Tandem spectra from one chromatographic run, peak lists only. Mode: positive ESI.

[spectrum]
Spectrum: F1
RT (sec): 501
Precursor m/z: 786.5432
#M/Z	Rel. Int. (%)
786.5428	100
783.6070	2
783.5408	2
784.5915	1
447.2886	1
505.3258	1
389.2464	1
186.1020	1
784.5164	1
157.0791	1
117.0605	1
563.3788	1
175.1110	1
783.4453	1
679.4653	1
215.1261	1
737.5121	1
233.1591	1
273.1757	1

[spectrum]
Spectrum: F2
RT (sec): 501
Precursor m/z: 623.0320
#M/Z	Rel. Int. (%)
623.0311	100
540.0034	81
477.9857	31
558.0148	25
455.9817	16
393.9631	16
475.9900	14
415.9656	12
413.9707	11
541.0089	10
331.9429	10
289.9290	5
351.9496	5
457.9786	5

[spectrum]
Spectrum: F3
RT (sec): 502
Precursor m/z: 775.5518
#M/Z	Rel. Int. (%)
117.0613	100
175.1093	93
773.5823	80
389.2437	76
186.1032	76
563.3735	74
447.2853	71
505.3322	69
621.4196	52
772.5391	51
679.4613	45
737.5054	43
115.0457	41
233.1590	38
157.0987	37
387.2292	34
331.1990	34
215.1308	32
561.3640	30
445.2713	30
157.0789	29
390.2470	25

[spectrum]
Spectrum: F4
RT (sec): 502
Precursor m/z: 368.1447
#M/Z	Rel. Int. (%)
199.9456	100
166.9621	24
165.9546	23
201.9415	12
200.9476	8
167.9637	3
168.9588	2

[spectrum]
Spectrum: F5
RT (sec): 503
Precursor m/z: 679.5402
#M/Z	Rel. Int. (%)
679.5398	100
677.4993	18
676.5343	3
264.2524	1
406.3237	1
252.2554	1
676.9640	1
662.5243	1
408.2795	1
661.4821	1
658.5403	1
95.0528	1
659.5436	1
533.4478	1
677.2825	1

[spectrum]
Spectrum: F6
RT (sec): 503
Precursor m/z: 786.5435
#M/Z	Rel. Int. (%)
786.5428	100
783.6112	6
784.5706	6
783.5220	4
588.5351	3
485.3094	3
783.4211	2
117.0613	2
260.2244	2
175.1121	2
784.4527	2
589.5339	1
399.2343	1
389.2405	1
115.0459	1
570.5258	1
261.2055	1
278.2360	1
505.3250	1
563.3766	1
447.2858	1
679.4651	1

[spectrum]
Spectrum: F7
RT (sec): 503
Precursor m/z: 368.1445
#M/Z	Rel. Int. (%)
199.9455	100
165.9544	30
166.9620	24
201.9415	11
200.9482	9
167.9597	2
168.9579	2

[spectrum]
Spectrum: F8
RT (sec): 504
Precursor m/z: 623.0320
#M/Z	Rel. Int. (%)
623.0316	100
540.0043	84
477.9852	30
558.0157	25
475.9892	17
393.9642	16
455.9825	13
415.9655	10
541.0087	9
351.9496	8
331.9427	8
413.9678	8
620.4882	7
621.4378	6
289.9297	5
621.4952	5
353.9471	5

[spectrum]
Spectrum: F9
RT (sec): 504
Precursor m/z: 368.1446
#M/Z	Rel. Int. (%)
199.9455	100
165.9546	30
166.9621	29
201.9419	12
200.9486	9
167.9550	2
168.9574	2

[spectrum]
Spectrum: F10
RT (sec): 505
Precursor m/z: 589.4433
#M/Z	Rel. Int. (%)
589.4430	100
587.4597	9
117.0607	8
587.3930	5
586.4736	4
175.1100	4
586.4426	4
282.2677	4
115.0813	4
570.5054	3
173.1316	3
587.5516	3
571.5096	2
264.2527	2
586.3771	2
573.4102	2
335.2118	2
300.2757	2
534.4805	1
176.1142	1
97.0688	1
109.0701	1

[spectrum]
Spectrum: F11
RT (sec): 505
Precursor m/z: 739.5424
#M/Z	Rel. Int. (%)
737.5674	100
739.5439	63
736.5254	45
260.2230	21
440.3119	12
315.1612	10
150.0648	10
560.5043	9
535.2684	9
261.2201	8
262.2340	8
570.4462	7
719.5204	7
101.0281	7
542.4911	6
157.0526	6
571.4579	6
310.2628	6
702.5504	5
123.0876	5
300.2765	5
134.0700	5

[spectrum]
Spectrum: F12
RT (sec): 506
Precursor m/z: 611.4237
#M/Z	Rel. Int. (%)
611.4234	100
173.1309	1
207.0796	1
115.0818	1
609.4601	1
590.5515	1

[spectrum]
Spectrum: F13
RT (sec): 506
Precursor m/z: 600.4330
#M/Z	Rel. Int. (%)
173.1309	100
115.0822	42
231.1778	21
117.0620	20
429.2757	15
371.2314	14
174.1347	13
369.2520	12
311.2055	10
597.4349	9
387.2623	9
487.3233	9
175.1105	8
485.3420	7
598.4768	7
445.3063	7
80.9973	7
233.1566	7
101.0648	7
185.1121	7
427.2968	7
503.3484	5

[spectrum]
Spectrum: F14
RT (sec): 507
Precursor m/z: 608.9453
#M/Z	Rel. Int. (%)
173.1313	100
115.0822	62
606.4469	42
605.4410	31
231.1777	30
423.3570	27
605.5143	26
117.0624	23
185.1123	22
214.1344	18
174.1340	16
371.2303	15
243.1591	13
590.5525	13
369.2512	13
355.0616	11
606.3557	10

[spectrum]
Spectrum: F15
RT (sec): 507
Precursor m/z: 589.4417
#M/Z	Rel. Int. (%)
589.4433	100
175.1104	14
587.4558	13
117.0612	13
115.0817	7
586.4697	7
173.1314	6
233.1573	4
587.5393	3
115.0473	3
99.0486	2
264.2521	2
570.5079	2
569.4468	2
573.4095	2
552.4956	2
553.4760	2
300.2806	2
570.4180	2
247.2333	2
546.3859	1
568.4511	1

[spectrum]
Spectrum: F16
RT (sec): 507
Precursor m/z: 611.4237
#M/Z	Rel. Int. (%)
611.4235	100
173.1311	1
115.0822	1

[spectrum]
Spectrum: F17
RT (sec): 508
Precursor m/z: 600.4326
#M/Z	Rel. Int. (%)
173.1309	100
115.0818	54
231.1787	24
429.2767	18
117.0624	16
371.2312	14
174.1343	12
487.3230	10
369.2532	9
311.2069	9
185.1132	9
445.3083	8
80.9960	8
597.4738	8
598.4700	7
310.2622	7
101.0655	6
582.5035	6
387.2637	6
503.3516	6
427.2993	6
233.1569	6

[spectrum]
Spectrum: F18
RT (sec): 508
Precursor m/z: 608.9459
#M/Z	Rel. Int. (%)
173.1316	100
606.4471	49
115.0826	49
606.4999	28
605.4489	26
185.1142	23
335.2495	22
174.1333	22
231.1776	22
117.0614	20
595.4775	15
308.2455	14
337.2642	13
429.2751	13
605.5229	12
261.2054	12
543.3890	11
371.2265	11
594.5482	11
310.2623	10

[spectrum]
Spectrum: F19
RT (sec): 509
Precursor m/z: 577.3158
#M/Z	Rel. Int. (%)
577.3162	100
535.2681	67
536.2712	26
507.2727	7
537.2742	4
549.3205	3
435.2488	3
508.2762	3
447.2126	2
534.2590	2
506.2293	2
461.2292	2
517.2575	1
550.3233	1
462.2360	1
436.2499	1
448.2145	1
434.2410	1
518.2599	1
538.2773	1

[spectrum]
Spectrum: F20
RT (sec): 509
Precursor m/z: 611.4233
#M/Z	Rel. Int. (%)
611.4232	100
335.2489	1
173.1309	1
115.0825	1
595.4693	1
609.4698	1
608.4667	1

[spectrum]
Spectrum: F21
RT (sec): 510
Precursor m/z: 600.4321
#M/Z	Rel. Int. (%)
173.1305	100
115.0813	66
597.4631	24
231.1768	19
598.4735	18
117.0620	17
311.2056	15
429.2755	15
371.2324	15
369.2537	14
487.3228	14
387.2628	11
80.9967	10
485.3386	9
445.3113	8
584.5222	8
543.3810	8
289.2236	8
185.1124	8
174.1334	7
427.2914	7
430.2811	7

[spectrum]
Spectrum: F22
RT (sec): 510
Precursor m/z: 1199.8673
#M/Z	Rel. Int. (%)
1199.8674	100
1197.8497	4
577.3156	2
173.1288	1
578.3170	1
1196.8320	1
1196.9054	1
1195.7839	1
1197.7426	1

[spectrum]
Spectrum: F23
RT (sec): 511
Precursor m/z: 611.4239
#M/Z	Rel. Int. (%)
611.4234	100
608.4639	1
609.4928	1
173.1305	1

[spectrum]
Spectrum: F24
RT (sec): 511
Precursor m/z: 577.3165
#M/Z	Rel. Int. (%)
577.3162	100
535.2683	67
536.2709	27
507.2702	7
574.4794	5
575.4599	5
549.3224	5
537.2778	4
262.2378	3
534.2577	3
435.2452	3
508.2757	3
575.3997	2
447.2150	2
264.2565	2
282.2684	2
517.2584	2
280.2514	1
448.2190	1
434.2380	1
506.2309	1
574.3984	1

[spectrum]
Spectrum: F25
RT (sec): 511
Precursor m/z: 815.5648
#M/Z	Rel. Int. (%)
815.5636	100
771.5851	2
117.0629	2
813.5591	2
175.1100	1
812.5532	1
264.2540	1
621.4199	1
753.5739	1
505.3286	1
772.5835	1
157.0779	1
773.5609	1
447.2883	1
389.2430	1
563.3729	1
233.1562	1
186.1014	1
769.5581	1
215.1270	1
157.0953	1
737.5021	1

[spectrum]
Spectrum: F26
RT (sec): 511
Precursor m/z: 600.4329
#M/Z	Rel. Int. (%)
597.4685	100
173.1308	93
598.4760	74
115.0819	55
231.1778	25
429.2722	24
584.5067	20
149.1057	19
311.2081	19
117.0627	17
557.4385	16
487.3237	16
123.0878	15
536.4561	14
445.3067	13
264.2537	12
175.1141	11
582.4977	11
580.4741	11
503.3529	11
556.4351	11
485.3370	11

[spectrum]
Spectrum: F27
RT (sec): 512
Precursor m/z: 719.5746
#M/Z	Rel. Int. (%)
716.5446	100
717.5469	55
134.0693	32
420.2825	32
264.2553	20
421.2841	11
392.2868	8
717.4055	7
105.0378	7
538.5176	6
715.5535	6
461.3685	5
145.0755	5
184.0506	4
135.0736	3
252.2557	3
422.2882	3
702.5975	3
265.2549	3
393.2897	3
536.4973	3
690.4778	3

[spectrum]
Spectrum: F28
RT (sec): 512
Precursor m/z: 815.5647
#M/Z	Rel. Int. (%)
815.5641	100
771.5839	2
813.5890	1
117.0615	1
505.3306	1
812.5670	1
175.1107	1
264.2549	1
621.4145	1
563.3779	1
737.5021	1
389.2404	1
769.5720	1
772.5872	1
795.5439	1
679.4639	1
447.2908	1
773.5691	1
634.5836	1
233.1557	1

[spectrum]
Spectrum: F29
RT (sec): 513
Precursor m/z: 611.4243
#M/Z	Rel. Int. (%)
611.4236	100
609.4608	5
608.4644	4
310.2591	2
173.1329	2
569.4426	1
282.2626	1
594.5140	1
145.0759	1
276.2238	1
384.2999	1
565.4028	1
265.2530	1
173.1086	1
119.0533	1
592.5275	1
574.4924	1
563.3894	1
590.4573	1
595.5367	1
264.2547	1
593.4468	1

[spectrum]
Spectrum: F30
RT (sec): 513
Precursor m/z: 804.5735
#M/Z	Rel. Int. (%)
801.5793	100
679.4604	95
175.1104	90
117.0620	86
389.2414	75
563.3741	72
505.3294	68
447.2883	66
186.1027	63
215.1265	56
621.4200	48
233.1571	47
802.5742	47
737.5057	47
804.5836	45
157.0773	44
535.2710	33
331.1978	32
157.0973	31
99.0478	30
680.4675	29
206.1188	29

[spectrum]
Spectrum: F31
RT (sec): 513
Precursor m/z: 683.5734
#M/Z	Rel. Int. (%)
412.3140	100
681.5499	63
413.3188	33
384.3176	27
100.0805	26
681.4933	19
680.5317	16
399.3493	14
681.4278	13
407.1969	12
264.2552	10
409.2074	10
680.4716	9
385.3152	6
663.5380	5
265.2593	5
508.5054	5
414.3228	4
97.0677	4
134.0687	4
643.4594	4
635.4501	4

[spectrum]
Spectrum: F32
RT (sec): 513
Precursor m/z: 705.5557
#M/Z	Rel. Int. (%)
705.5577	100
703.5522	22
406.3217	11
702.5595	10
703.4708	10
537.4496	6
702.4517	5
264.2507	5
657.4706	4
407.3255	4
684.5577	4
360.2767	4
685.5489	3
538.4453	3
668.5156	3
687.5245	3
424.3383	3
100.0823	3
126.0281	3
299.0534	3
667.5156	2
661.4706	2

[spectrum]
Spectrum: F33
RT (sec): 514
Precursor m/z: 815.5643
#M/Z	Rel. Int. (%)
815.5640	100
634.5786	5
652.5890	3
771.5824	2
813.5427	2
635.5828	2
117.0612	1
563.3799	1
813.5911	1
621.4154	1
653.5867	1
175.1115	1
233.1570	1
814.0565	1
186.1037	1
447.2873	1
812.5810	1
264.2533	1
505.3320	1
773.5766	1
772.5872	1
636.5830	1

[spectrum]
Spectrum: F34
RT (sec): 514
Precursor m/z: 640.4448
#M/Z	Rel. Int. (%)
640.4454	100
637.4910	2
173.1315	1
637.4128	1
372.2797	1
597.4730	1
115.0824	1
638.5101	1
638.4662	1
595.4536	1
580.4828	1
117.0614	1
366.2897	1
264.2517	1
384.3013	1
638.4038	1
593.4406	1
231.1791	1

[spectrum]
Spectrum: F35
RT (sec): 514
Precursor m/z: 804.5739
#M/Z	Rel. Int. (%)
117.0615	100
447.2869	67
801.5483	63
186.1031	58
505.3296	54
233.1569	53
389.2448	51
563.3749	48
175.1108	46
157.0790	45
679.4595	42
802.5867	41
621.4194	38
737.5037	34
331.1999	28
445.2711	27
387.2267	26
795.5557	26
157.0967	25
503.3112	24
80.9949	24
115.0464	24

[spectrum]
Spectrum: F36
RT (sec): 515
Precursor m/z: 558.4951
#M/Z	Rel. Int. (%)
262.2374	100
264.2535	45
540.4951	28
263.2418	24
282.2648	21
280.2505	17
296.2819	16
541.4986	11
265.2561	9
278.2709	9
314.2939	9
522.4857	8
250.2377	7
300.2764	7
555.4493	5
252.2542	5
297.2830	5
556.4603	4
283.2694	4
121.0729	4
135.0902	4
523.4849	4

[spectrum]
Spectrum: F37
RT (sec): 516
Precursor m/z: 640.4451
#M/Z	Rel. Int. (%)
640.4453	100
372.2814	1
173.1304	1
264.2537	1
637.5044	1
231.1782	1
134.0690	1
115.0814	1

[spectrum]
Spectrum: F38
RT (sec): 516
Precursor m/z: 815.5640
#M/Z	Rel. Int. (%)
815.5645	100
813.5538	4
771.5842	3
652.5927	3
634.5786	3
340.3464	2
814.0502	2
635.5816	2
812.6017	1
772.5955	1
812.5610	1
264.2534	1
753.5728	1
117.0621	1
563.3754	1
679.4626	1
186.1033	1
653.5902	1
421.3225	1
157.0806	1
389.2442	1
621.4156	1

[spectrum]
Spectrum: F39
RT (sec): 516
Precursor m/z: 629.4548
#M/Z	Rel. Int. (%)
173.1306	100
115.0826	61
627.4955	58
231.1768	25
429.2759	16
371.2341	15
80.9967	15
117.0620	15
627.4256	13
174.1338	13
487.3214	10
585.4719	10
369.2500	9
350.2580	9
626.5237	9
233.1546	8
543.3862	8
175.1112	8
445.3103	8
427.2979	8
583.4597	8
626.4679	8

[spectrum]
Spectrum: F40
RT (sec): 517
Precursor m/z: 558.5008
#M/Z	Rel. Int. (%)
264.2540	100
282.2658	34
262.2372	24
265.2570	20
252.2530	9
540.4911	6
283.2688	6
135.0892	4
296.2812	4
260.2251	4
280.2524	4
95.0526	4
266.2621	3
556.4314	3
263.2421	3
556.4672	3
541.4589	3
253.2567	3
290.2753	3
149.1080	3
555.4303	3
250.2376	3

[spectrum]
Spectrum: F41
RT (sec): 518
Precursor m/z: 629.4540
#M/Z	Rel. Int. (%)
173.1311	100
627.4955	62
115.0821	49
231.1772	25
117.0612	21
429.2777	19
629.4467	17
369.2544	12
311.2085	12
371.2332	12
487.3224	11
627.4323	11
427.2984	10
174.1355	9
185.1134	9
80.9961	8
445.3069	8
159.1154	7
289.2249	7
601.4277	7
233.1574	7
543.3855	7

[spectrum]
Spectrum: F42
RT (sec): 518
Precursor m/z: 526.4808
#M/Z	Rel. Int. (%)
250.2368	100
238.2365	28
251.2409	23
268.2494	11
510.4841	7
239.2399	5
252.2484	4
490.4570	4
270.2633	4
254.2334	4
269.2509	3
508.4674	3
121.0721	2
258.2258	2
511.4831	2
264.2546	2
282.2649	2
492.4714	2
478.4566	2
95.0530	2
135.0905	2
79.0201	1

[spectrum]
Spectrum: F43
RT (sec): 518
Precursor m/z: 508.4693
#M/Z	Rel. Int. (%)
236.2202	100
262.2380	64
237.2241	20
250.2374	20
254.2326	16
263.2421	13
208.1864	13
280.2488	12
224.2189	11
238.2331	6
228.2150	5
282.2675	4
251.2409	4
255.2360	3
490.4577	3
93.0366	3
95.0517	3
209.1896	2
226.1996	2
268.2497	2
107.0557	2
135.0914	2

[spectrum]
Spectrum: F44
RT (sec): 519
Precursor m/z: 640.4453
#M/Z	Rel. Int. (%)
640.4454	100
173.1313	1
115.0819	1

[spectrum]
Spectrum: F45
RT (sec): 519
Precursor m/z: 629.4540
#M/Z	Rel. Int. (%)
173.1308	100
627.4954	56
115.0820	47
231.1776	19
117.0622	18
371.2314	14
429.2779	13
174.1344	12
185.1132	11
311.2071	11
445.3081	10
80.9954	9
369.2520	9
487.3217	8
233.1588	8
601.4296	7
543.3821	6
387.2622	6
585.4747	6
289.2240	5
175.1123	5
255.1404	5

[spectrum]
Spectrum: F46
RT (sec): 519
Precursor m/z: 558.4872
#M/Z	Rel. Int. (%)
264.2532	100
265.2569	20
262.2373	18
282.2652	17
252.2525	9
540.4888	4
263.2415	4
283.2681	4
280.2505	4
260.2221	3
250.2371	3
268.2484	3
266.2610	2
541.4937	2
253.2560	2
252.2155	2
522.4731	2
119.0571	2
555.4198	2
274.2386	1
286.2595	1
133.0738	1

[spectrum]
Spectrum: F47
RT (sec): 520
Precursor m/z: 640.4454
#M/Z	Rel. Int. (%)
640.4454	100
173.1304	1
115.0823	1

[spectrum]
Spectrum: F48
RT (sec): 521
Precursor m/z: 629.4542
#M/Z	Rel. Int. (%)
627.4946	100
173.1306	92
115.0821	54
231.1785	21
117.0614	19
371.2326	16
429.2765	13
629.4556	12
311.2064	12
80.9962	12
487.3182	11
214.1366	9
174.1350	9
369.2508	9
185.1133	8
427.2997	8
255.1413	7
485.3396	7
387.2633	7
585.4655	6
543.3834	6
233.1594	6

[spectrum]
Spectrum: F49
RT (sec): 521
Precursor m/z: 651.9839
#M/Z	Rel. Int. (%)
649.0995	100
649.4404	78
648.7681	44
648.4946	30
406.3272	24
173.1319	23
330.2894	21
650.4323	21
649.7660	20
607.4577	18
115.0816	14
650.1010	12
609.4662	12
634.5281	11
648.4499	11
605.4438	11
407.3302	10
649.5750	10
231.1771	10
424.3332	9
632.4600	9
584.4581	9

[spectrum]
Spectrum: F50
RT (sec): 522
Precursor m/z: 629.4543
#M/Z	Rel. Int. (%)
627.4956	100
173.1311	69
115.0820	35
231.1781	19
627.4327	13
371.2299	12
117.0621	12
185.1117	11
626.5334	11
369.2521	10
585.4691	10
174.1356	10
311.2074	10
626.4323	10
626.4692	9
429.2772	9
387.2623	9
80.9959	7
233.1596	7
625.9235	7
175.1090	7
485.3381	7

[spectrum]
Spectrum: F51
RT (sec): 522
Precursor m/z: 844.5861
#M/Z	Rel. Int. (%)
844.5858	100
175.1107	2
842.6425	2
447.2877	2
117.0621	1
841.5986	1
233.1567	1
215.1271	1
841.6660	1
453.3879	1
563.3813	1
621.4246	1
679.4644	1
227.1849	1
840.6312	1
99.0486	1
505.3296	1
157.0796	1
575.9301	1
737.5019	1
389.2437	1
795.5508	1

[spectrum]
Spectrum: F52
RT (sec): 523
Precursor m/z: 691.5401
#M/Z	Rel. Int. (%)
691.5399	100
688.5400	21
689.5415	10
645.4809	5
689.4434	5
647.4911	4
649.3960	4
646.4780	3
643.4584	3
134.0680	3
648.4833	2
207.0808	2
687.5442	2
644.4531	2
649.4877	2
397.3347	2
396.2872	2
650.4273	2
149.1073	2
264.2584	1
628.4661	1
644.4984	1

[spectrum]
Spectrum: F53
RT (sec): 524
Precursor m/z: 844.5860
#M/Z	Rel. Int. (%)
844.5849	100
186.1010	2
842.6135	2
117.0623	1
563.3732	1
842.6720	1
841.5975	1
737.5010	1
621.4159	1
215.1256	1
233.1583	1
157.0777	1
843.0698	1
447.2851	1
175.1104	1
389.2422	1
505.3318	1
679.4611	1
115.0456	1
840.6580	1
99.0467	1
157.0999	1

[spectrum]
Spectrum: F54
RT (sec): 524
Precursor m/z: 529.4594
#M/Z	Rel. Int. (%)
163.1249	100
191.1584	43
149.1067	39
529.4573	37
109.0706	34
95.0523	28
123.0887	28
137.1060	27
135.0901	27
177.1415	26
107.0549	25
262.2386	24
236.2206	22
527.4282	21
231.1935	18
121.0721	18
161.1084	18
258.2057	18
510.4874	18
264.2535	15
217.1790	14
81.0359	14

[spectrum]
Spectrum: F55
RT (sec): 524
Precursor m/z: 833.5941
#M/Z	Rel. Int. (%)
175.1102	100
117.0615	98
447.2866	96
186.1026	88
389.2429	81
505.3308	79
563.3752	68
737.5032	64
679.4591	60
621.4209	59
233.1581	58
157.0977	49
833.5856	49
795.5486	48
157.0787	44
215.1258	40
506.3328	40
831.6267	37
830.5683	35
115.0453	35
831.5602	34
787.5839	33

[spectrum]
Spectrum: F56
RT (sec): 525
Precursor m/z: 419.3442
#M/Z	Rel. Int. (%)
153.0297	100
419.3460	11
154.0314	6
141.0289	5
340.3446	5
125.0291	3
341.3510	2
416.3911	2
99.0115	2
121.0706	2
167.0469	1
221.2125	1
163.1254	1
123.0871	1
149.1072	1
371.3524	1

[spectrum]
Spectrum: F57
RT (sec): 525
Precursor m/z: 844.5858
#M/Z	Rel. Int. (%)
844.5847	100
842.5814	1
447.2878	1
843.0767	1
117.0623	1
842.6726	1
841.6180	1
841.6774	1
505.3312	1
621.4131	1
175.1103	1
679.4648	1
563.3784	1
737.5054	1
389.2441	1
233.1579	1
186.1032	1
842.1085	1
795.5459	1
840.6586	1
157.0958	1
115.0451	1

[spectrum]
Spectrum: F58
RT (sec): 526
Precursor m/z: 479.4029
#M/Z	Rel. Int. (%)
479.4020	100
250.2385	11
236.2202	8
217.0323	7
433.3401	3
435.3632	3
251.2421	3
238.2362	2
254.2324	2
237.2252	2
224.2197	2
268.2502	1
135.0914	1
431.3291	1
436.3638	1
264.2545	1
476.3976	1
477.3769	1
149.1073	1
95.0544	1
222.1996	1
434.3496	1

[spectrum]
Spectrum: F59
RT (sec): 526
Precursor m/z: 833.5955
#M/Z	Rel. Int. (%)
764.5701	100
175.1106	87
117.0615	83
447.2865	82
563.3751	61
389.2429	60
233.1581	56
505.3316	56
765.5738	54
795.5487	52
115.0448	51
737.5067	49
621.4174	49
157.0966	46
830.5781	45
679.4602	43
186.1028	42
157.0776	42
831.5822	41
215.1285	40
445.2727	37
830.0595	34

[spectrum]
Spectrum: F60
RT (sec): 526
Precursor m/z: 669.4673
#M/Z	Rel. Int. (%)
669.4664	100
667.4584	2
173.1308	2
342.3267	1
667.5380	1
621.4754	1
300.2780	1
398.2944	1
666.5231	1
623.4893	1
667.5937	1
134.0689	1
666.4470	1
625.4622	1
623.4545	1
391.2053	1
622.0279	1
622.4747	1
399.3004	1
343.3278	1
265.2387	1
301.2835	1

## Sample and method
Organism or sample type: Rivulariaceae (cyanobacteria)
MS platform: maXis
Method: C18 reversed phase LC-MS/MS, maXis Q-TOF, ESI
Study: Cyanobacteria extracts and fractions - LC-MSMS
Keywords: Rivulariaceae, Cyanobacteria
